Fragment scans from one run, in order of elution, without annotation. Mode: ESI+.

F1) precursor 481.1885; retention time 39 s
strong (>30%): 481.1894
weak (<5%): 463.1849 421.1770 376.0521 265.0340 478.6943 269.0957 330.0824 478.1810 301.1218 84.0793 120.0780 195.1149 479.1841

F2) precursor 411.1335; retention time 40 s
strong (>30%): 411.1355
medium (5-30%): 321.1082 336.0628 265.9736 166.0601 225.9556 320.0801 297.0935 250.1437 366.1482 241.0708 286.2606 287.0221 217.0351

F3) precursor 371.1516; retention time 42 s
strong (>30%): 227.1021 335.1220 192.0649 323.1243
medium (5-30%): 239.1024 353.1405 209.0935 228.1043 220.0587 336.1230 116.0689 164.0695 181.0993 353.0913

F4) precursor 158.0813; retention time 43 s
strong (>30%): 158.0783
medium (5-30%): 114.9708 125.0008 78.9971 129.0722 112.0743 82.0643 141.9552 106.9916 140.0735 117.9348 97.0558

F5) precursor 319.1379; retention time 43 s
strong (>30%): 319.1349
medium (5-30%): 158.0787 193.1060 237.1269 187.0074 218.1346 278.0523 111.0811 284.1121 300.1561 99.1149 171.1361 141.0245 188.1183

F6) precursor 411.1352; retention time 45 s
strong (>30%): 411.1374
medium (5-30%): 249.0900 351.9716 321.1073 239.0504 304.0314 123.0846 373.1809 249.1315 321.0685
weak (<5%): 229.1016 292.1098 314.9223 358.2388

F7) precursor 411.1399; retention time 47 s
strong (>30%): 411.1384
medium (5-30%): 321.1024 409.1772 254.7145 393.1310 253.0631 409.2036 175.1448 147.0457 270.1125 204.0146 255.1013 134.9703 128.0727

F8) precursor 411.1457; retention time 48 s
strong (>30%): 321.1071 393.1327 409.1661 268.0804 346.6626 98.9737 190.2257 394.1212 405.0406 97.0310 196.0015 230.8304 391.2876 192.1007

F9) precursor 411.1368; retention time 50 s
strong (>30%): 411.1368
medium (5-30%): 326.0680 249.0853 157.0994 409.1217 180.9794 357.2257 321.0968 281.0963 409.2249 123.1177 128.0009 314.1238 157.9753

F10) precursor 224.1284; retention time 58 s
strong (>30%): 165.0527 224.1305
medium (5-30%): 209.1039 121.0244 195.1212 164.8649 121.0660 165.0293 195.9658 207.0619 133.0839 177.1012 219.0095 152.0709

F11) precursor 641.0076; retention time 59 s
strong (>30%): 546.0080 602.0257 250.9826 500.9774 393.9380 495.9991 541.0101 381.1217 558.0321 601.9459 170.9966 206.9707 534.9618 206.9950

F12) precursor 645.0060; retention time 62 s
strong (>30%): 604.0353 622.0558 543.6917 109.9814 331.2236 571.0344 181.0638 542.0069 554.7801 523.8454 244.8750 510.1368 308.9884 627.1051

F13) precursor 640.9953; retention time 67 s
strong (>30%): 640.9902 602.0241 480.3660 599.2761 247.9301 277.0742 377.0918 365.8270 394.9507 284.9642 370.9449 384.0734 523.8254 582.9661

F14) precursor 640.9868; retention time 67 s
strong (>30%): 602.0196 317.7076 139.0035 285.0872 640.9862 289.9969 553.5849 271.9333 213.0310 414.1106 437.4412 468.3882 268.9802 553.7775

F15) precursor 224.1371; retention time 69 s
strong (>30%): 165.0541
medium (5-30%): 121.0271 166.0595 160.1125 205.0785
weak (<5%): 206.2002

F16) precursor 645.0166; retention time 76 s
strong (>30%): 645.0171 545.6788 528.8140 438.0321 363.1273 249.0320 359.9479
medium (5-30%): 384.1992 386.9699 582.9493 490.1924 602.0157 431.0394 257.0640

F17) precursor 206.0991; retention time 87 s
strong (>30%): 188.0709 146.0584
medium (5-30%): 118.0635 144.0786 189.0735 170.0583 142.0643 117.0571 132.0764 146.0988 133.0877
weak (<5%): 168.9356 159.0895 98.9878

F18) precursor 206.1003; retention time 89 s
strong (>30%): 188.0706 146.0606
medium (5-30%): 118.0639 144.0803 132.0794 189.0712 159.0923
weak (<5%): 160.0953 147.0658

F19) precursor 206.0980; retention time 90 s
strong (>30%): 188.0709 146.0598
medium (5-30%): 118.0637 144.0783 170.0591 189.0714 142.0641
weak (<5%): 132.0785 147.0285 159.0914 147.0600

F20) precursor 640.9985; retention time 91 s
strong (>30%): 641.0077 582.0142 586.0649 429.9142 229.0822 602.0173
medium (5-30%): 484.0236 516.8266 179.0156 354.9215 596.1713 203.9902 383.2469 522.9030

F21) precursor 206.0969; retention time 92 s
strong (>30%): 188.0711
medium (5-30%): 146.0594 189.0746 144.0809 118.0635 132.0830

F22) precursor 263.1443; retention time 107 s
strong (>30%): 261.1288

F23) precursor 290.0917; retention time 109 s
strong (>30%): 290.0955 231.0847
medium (5-30%): 137.1369 199.0966 130.0856 129.0999 253.1986 144.0670 84.0804 222.0216 168.0389 146.0615 261.0317 133.0166

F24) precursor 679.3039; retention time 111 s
strong (>30%): 143.0696 203.0910 185.0813 279.1451 221.1025
medium (5-30%): 97.0270 183.0845 155.0658 113.0583 417.9222 383.1632 144.0699 573.4812 127.0170

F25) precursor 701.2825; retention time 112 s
strong (>30%): 701.2878
medium (5-30%): 644.0093 186.0876 397.0300 243.0887 299.0287 600.3314 579.0123 623.0055 360.1372 300.0571 641.2881 297.0919 421.1641

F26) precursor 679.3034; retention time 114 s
strong (>30%): 143.0694 221.1030 203.0905 279.1465
medium (5-30%): 185.0829 113.0594 204.0913 97.0266 81.0326 183.0841 127.0375 145.0505 222.1016 641.0065

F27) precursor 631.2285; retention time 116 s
strong (>30%): 631.2330
medium (5-30%): 431.1510 185.0871 321.1154 181.0184 411.1324 561.1978 250.0673 602.6302 202.0529 525.0432 509.1050 240.0761 301.0890

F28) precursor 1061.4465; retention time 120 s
strong (>30%): 143.0705 203.0922 221.1018 279.1449 155.0710 383.1558 185.0813
medium (5-30%): 441.1957 442.1916 280.1528 499.2313 826.3940 119.0676 204.0972

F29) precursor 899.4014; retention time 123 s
strong (>30%): 143.0691 279.1415 203.0928 221.1009
medium (5-30%): 185.0833 97.0297 442.2025 157.0857 873.6703 499.2337 441.1914 588.0588 261.1293 644.2075

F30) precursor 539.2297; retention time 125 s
strong (>30%): 539.2295
medium (5-30%): 285.1327 195.0855 452.7081 327.0720 537.2424 267.1279 213.0619 522.2362 276.0748 370.7711 436.1573 456.1542 205.0677

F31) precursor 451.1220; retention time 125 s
strong (>30%): 451.1212
medium (5-30%): 331.1715 449.1884 347.1154 401.1673 287.0102 399.1332 169.0376 284.1258 237.1414 312.9257 93.0633 202.0438 269.1394

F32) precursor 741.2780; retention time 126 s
strong (>30%): 741.2751
medium (5-30%): 337.0801 319.0732 550.2089 143.0725 203.0871 463.1793 350.1226 460.1630 384.1091 221.1012 321.1035 220.0545 238.1382

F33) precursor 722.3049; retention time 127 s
strong (>30%): 143.0693 221.1026 203.0912
medium (5-30%): 144.0719 441.1975 97.0283 185.0782 279.1425 204.0952 352.3127 656.9575 161.0800 138.9805 139.0791

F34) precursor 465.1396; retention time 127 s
strong (>30%): 465.1429
medium (5-30%): 219.0695 397.0302 463.1726 430.0561 297.1610 321.0992 215.0778 252.8418 267.0410 145.1580 185.0202 78.0701 229.1374

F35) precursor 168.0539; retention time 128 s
strong (>30%): 168.0543
medium (5-30%): 126.0432 148.0568 139.0526 155.0468 135.0494
weak (<5%): 117.0308 160.9881 139.9828 126.9732 113.0346 84.9604 93.0331 111.0423

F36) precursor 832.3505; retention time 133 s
strong (>30%): 143.0697 221.0989 203.0919
medium (5-30%): 243.1270 97.0279 185.0812 383.1558 144.0755 441.1828 204.0925 603.2474 779.2554 661.2915 375.0667

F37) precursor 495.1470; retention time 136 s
strong (>30%): 495.1484
medium (5-30%): 375.1969
weak (<5%): 493.2065 493.2919 393.1811 265.1017 429.0898 153.1101 197.0709 251.0387 309.1423 157.0813 198.0377 327.1410

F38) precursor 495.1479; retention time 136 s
strong (>30%): 495.1444
medium (5-30%): 375.2075 376.2013 493.1671 288.0736
weak (<5%): 283.1186 493.2350 287.1436 216.0820 234.0179 287.0072 162.0589 443.1513 231.0452

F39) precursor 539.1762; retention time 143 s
strong (>30%): 539.1733
medium (5-30%): 419.2248
weak (<5%): 398.9712 375.1978 353.1420 537.2357 178.0901 281.0559 286.0581 456.1906 256.0423 397.0130 497.9793 142.9457

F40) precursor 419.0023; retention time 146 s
strong (>30%): 419.0062
medium (5-30%): 218.9998 238.9813 310.9979 391.2184 264.1240 121.0693 210.9476 171.1378 401.2318 188.0786 255.1248 164.9891 417.1567

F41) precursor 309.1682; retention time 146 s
strong (>30%): 309.1690
medium (5-30%): 225.0727 239.0799 266.2185 276.1023 78.0147 144.0511 232.7674 132.0369 140.0553 225.1000 227.1012 205.0712 187.0828

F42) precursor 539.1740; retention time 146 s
strong (>30%): 539.1740
medium (5-30%): 419.2205 537.1996 396.1388 341.1566 140.0729 214.1153 437.1640 473.1666 320.3036 257.0881 459.2372 142.0613 439.2169

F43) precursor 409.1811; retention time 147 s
strong (>30%): 409.1831
medium (5-30%): 407.1911 85.0828 84.0823
weak (<5%): 82.0760 407.1219 400.1949 212.1290 317.1007 407.2698 349.2381 166.1247 96.8573 148.0615

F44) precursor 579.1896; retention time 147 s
strong (>30%): 293.0122
medium (5-30%): 295.0040 209.9674 156.0163 294.0111 379.1507 577.1368 213.0781 375.9023 177.0596 278.1176 329.0995 399.1509 288.0773

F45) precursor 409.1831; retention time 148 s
strong (>30%): 409.1832
medium (5-30%): 407.1922
weak (<5%): 407.2385 247.1513 85.0844 277.0965 213.9911 261.1263 93.0662 389.1806 228.0758 314.1347 159.0813 203.0691

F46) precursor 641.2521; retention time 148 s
strong (>30%): 371.2275
medium (5-30%): 133.0850 372.2312 89.0594 271.0320 177.1108 156.0111

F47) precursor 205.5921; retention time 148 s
strong (>30%): 183.0786 161.0639 163.0253
medium (5-30%): 139.0531 189.0434 126.0419 181.0395 116.0708 148.0552 145.0164 92.0483 91.0527 169.9406 164.1523

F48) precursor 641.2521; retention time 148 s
strong (>30%): 371.2280
medium (5-30%): 133.0856 372.2316 156.0114 271.0322 89.0596 177.1122

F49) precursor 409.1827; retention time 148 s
strong (>30%): 407.1889
medium (5-30%): 409.1849 349.1833

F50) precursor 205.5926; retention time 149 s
strong (>30%): 161.0655 183.0786
medium (5-30%): 163.0270 139.0531 189.0402 148.0559 181.0386 145.0177 84.0789 126.0437 117.0374 187.0202 118.9791 197.9633

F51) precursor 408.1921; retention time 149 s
strong (>30%): 408.1921 349.1830
medium (5-30%): 350.1870

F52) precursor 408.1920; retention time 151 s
strong (>30%): 408.1920 349.1823
medium (5-30%): 350.1857
weak (<5%): 351.1884

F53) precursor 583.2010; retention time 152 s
strong (>30%): 583.2002
medium (5-30%): 463.2473 481.2641 463.2783 405.9667 201.0521 517.1609 558.0134
weak (<5%): 315.9645 155.0672 207.9833 247.0402 540.0389 491.5554

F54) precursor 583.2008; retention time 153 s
strong (>30%): 583.2047
medium (5-30%): 463.2449 138.0590 324.9688 581.6497 567.2815 169.0265 464.1557 239.1381 342.0555 558.0276 207.1112 268.1137 353.1653

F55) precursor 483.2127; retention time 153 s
strong (>30%): 465.2007 180.0992 466.2019 421.2103
medium (5-30%): 481.2620 405.1779 406.1850 181.1050 419.1917 447.1895 245.0926 481.2136 195.1329 422.2135

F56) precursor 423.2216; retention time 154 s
strong (>30%): 421.1675 423.2189
medium (5-30%): 363.1630
weak (<5%): 364.1630

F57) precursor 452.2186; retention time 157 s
strong (>30%): 452.2184 393.2089
medium (5-30%): 394.2134

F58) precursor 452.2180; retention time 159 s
strong (>30%): 452.2185 393.2097
medium (5-30%): 394.2117

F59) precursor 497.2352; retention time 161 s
strong (>30%): 497.2365
medium (5-30%): 495.2385
weak (<5%): 494.1696 337.2158 233.0726 453.2010 435.9809 494.2227 474.7329 216.0249 225.0663 479.1990 495.0931 237.0810

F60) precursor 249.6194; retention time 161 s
strong (>30%): 227.1033 207.0526 189.0438 233.0696 183.0779 205.0906 163.0259 161.0645
medium (5-30%): 181.0418 139.0520 145.0167 225.0664 196.0858 174.0710

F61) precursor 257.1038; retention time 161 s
strong (>30%): 257.1042 147.0388
medium (5-30%): 205.0119 204.0715 249.0452 248.0356 182.0573 160.0494 179.0040 223.0313 133.0827 138.0358 89.0592 160.9900

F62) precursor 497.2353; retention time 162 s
strong (>30%): 495.2415 497.2358
medium (5-30%): 437.2363

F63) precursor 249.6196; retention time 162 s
strong (>30%): 227.1046 205.0910 161.0649 183.0779 233.0699 189.0428
medium (5-30%): 207.0540 174.0722 163.0269 145.0142 196.0880 139.0537 181.0406 218.0957

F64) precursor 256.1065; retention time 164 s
strong (>30%): 256.1084
medium (5-30%): 161.0653 227.1015 183.0790 205.0888 146.0409 159.0515 183.0551 207.0567 168.0558 239.1449 196.0904 160.0432 139.0511

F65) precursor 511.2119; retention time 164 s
strong (>30%): 509.2206
medium (5-30%): 511.2114 451.2159 393.2099

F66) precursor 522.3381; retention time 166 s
strong (>30%): 503.3062 520.3328 89.0593 133.0856
medium (5-30%): 504.3103 177.1117 221.1380 505.3121
weak (<5%): 522.3381

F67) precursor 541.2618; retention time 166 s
strong (>30%): 541.2628
weak (<5%): 539.2663 308.6779 417.2060 265.2748 525.2928 222.0717 452.2272 89.0613 292.0718 501.1837 101.9850 147.1263 223.0165

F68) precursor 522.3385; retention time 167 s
strong (>30%): 503.3065 520.3326 133.0855 89.0592
medium (5-30%): 504.3102 177.1118 221.1379 505.3134
weak (<5%): 522.3376

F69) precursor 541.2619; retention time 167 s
strong (>30%): 541.2629
medium (5-30%): 539.2648
weak (<5%): 481.2622

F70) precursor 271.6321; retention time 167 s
strong (>30%): 249.1176 227.1053 207.0533 251.0781 161.0645
medium (5-30%): 233.0699 189.0430 183.0779 163.0267 205.0917 139.0527 196.0865 174.0745 145.0184

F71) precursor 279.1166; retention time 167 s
strong (>30%): 279.1154 178.9974 147.0372
medium (5-30%): 160.0477 204.0691 182.0600 257.1027 251.0354 226.0838 249.0381 181.0606 135.0311 205.0148 203.0069

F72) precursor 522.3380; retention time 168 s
strong (>30%): 503.3059 520.3333 133.0856 89.0592
medium (5-30%): 177.1118 504.3101 221.1383 505.3121
weak (<5%): 522.3375

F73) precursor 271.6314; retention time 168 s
strong (>30%): 249.1154 251.0783 207.0538 233.0694
medium (5-30%): 227.1031 189.0432 174.0722 145.0177 183.0778 163.0277 89.0595 161.0650 205.0935 196.0847

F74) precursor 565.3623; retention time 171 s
strong (>30%): 547.3331 133.0855 565.3624 89.0593
medium (5-30%): 548.3364 177.1114 549.3378 221.1375
weak (<5%): 265.1635

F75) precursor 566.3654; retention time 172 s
strong (>30%): 564.3595 547.3330 133.0854
medium (5-30%): 89.0591 548.3361 177.1117 566.3640
weak (<5%): 221.1377

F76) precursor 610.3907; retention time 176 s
strong (>30%): 608.3853 591.3585
medium (5-30%): 89.0593 133.0856 177.1116 592.3624 610.3900

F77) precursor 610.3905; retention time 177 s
strong (>30%): 608.3851 591.3594
medium (5-30%): 89.0593 133.0855 592.3630 177.1118 610.3906

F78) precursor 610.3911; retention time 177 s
strong (>30%): 608.3853 591.3588
medium (5-30%): 133.0855 89.0593 592.3621 177.1113 610.3892

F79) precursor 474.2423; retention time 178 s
strong (>30%): 474.2428 255.1015 297.1123 315.1227 114.1022 223.0758
medium (5-30%): 131.1284 414.1917 195.0797 256.1051 298.1147 456.2132 316.1262 237.0905

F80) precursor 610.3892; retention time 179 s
strong (>30%): 608.3854 591.3593 89.0592 133.0853
medium (5-30%): 592.3608 177.1124 610.3863
weak (<5%): 221.1384

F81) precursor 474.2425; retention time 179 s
strong (>30%): 474.2434 255.1018 297.1117 223.0754 315.1230 114.1023
medium (5-30%): 131.1292 414.1911 195.0803 256.1046 456.2125 298.1177 237.0906 316.1275

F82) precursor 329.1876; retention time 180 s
strong (>30%): 89.0592 133.0848 144.0765 177.1120
medium (5-30%): 166.0909 188.1031 210.1158 329.1834 283.1741 221.1396 134.0911 178.1141 90.0638
weak (<5%): 131.0712

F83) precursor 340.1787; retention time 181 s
strong (>30%): 340.1789
weak (<5%): 338.1725 89.0606 166.0898 134.0898 133.0861 338.6722 337.6696 316.6597 210.1205 329.6923 144.0774 243.1318 188.1068

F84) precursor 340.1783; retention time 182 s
strong (>30%): 340.1786
weak (<5%): 338.1700 89.0571 337.6710 133.0839 144.0776 134.0898 166.0829 207.0865 254.1534 316.1613 191.0788 292.2695 210.0572

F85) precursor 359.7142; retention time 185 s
strong (>30%): 89.0592 133.0846 188.1044 166.0907 144.0767 351.2004 177.1125 210.1163
medium (5-30%): 337.1703 232.1309 207.0527 254.1422 351.7024 251.0833

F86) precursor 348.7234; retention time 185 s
strong (>30%): 89.0591 133.0858 177.1117
medium (5-30%): 155.0985 221.1376 102.0669 199.1272 144.0777 166.0893 188.1029 265.1666 124.0798 80.0537 340.2046

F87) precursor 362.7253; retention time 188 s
strong (>30%): 89.0591 133.0855 177.1118
medium (5-30%): 155.0991 102.0671 124.0805 80.0542 146.0939 221.1386 164.1056 199.1275 111.0715 87.0426
weak (<5%): 178.1141

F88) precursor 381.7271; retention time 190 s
strong (>30%): 89.0593 133.0848 166.0884 373.2139 177.1117 188.1019 144.0775
medium (5-30%): 210.1169 232.1313 103.0371 373.7147 167.0941 359.1826 359.6843

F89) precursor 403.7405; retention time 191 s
strong (>30%): 89.0590 133.0849 166.0894 177.1121 395.2280 188.1040 144.0772
medium (5-30%): 210.1156 232.1277 221.1366 395.7306 384.7415 384.2342 199.1263

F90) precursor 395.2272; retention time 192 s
strong (>30%): 89.0588 133.0853 177.1124 144.0776
medium (5-30%): 166.0899 221.1388 188.1018 155.1005 210.1185 199.1263 243.1540 134.0891 232.1345 384.2381

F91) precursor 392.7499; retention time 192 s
strong (>30%): 89.0590 133.0849 177.1116
medium (5-30%): 221.1382 199.1252 155.0987 80.0543 102.0681 188.1022 243.1524 384.2392 144.0770 134.0909 166.0919

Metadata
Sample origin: Homo sapiens
Instrument: maXis impact HD
Study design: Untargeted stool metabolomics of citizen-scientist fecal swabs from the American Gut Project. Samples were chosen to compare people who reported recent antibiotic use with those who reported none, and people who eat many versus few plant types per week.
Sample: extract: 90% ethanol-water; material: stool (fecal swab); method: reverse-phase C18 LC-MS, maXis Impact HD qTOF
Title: American Gut Phase 1 - Metabolomics
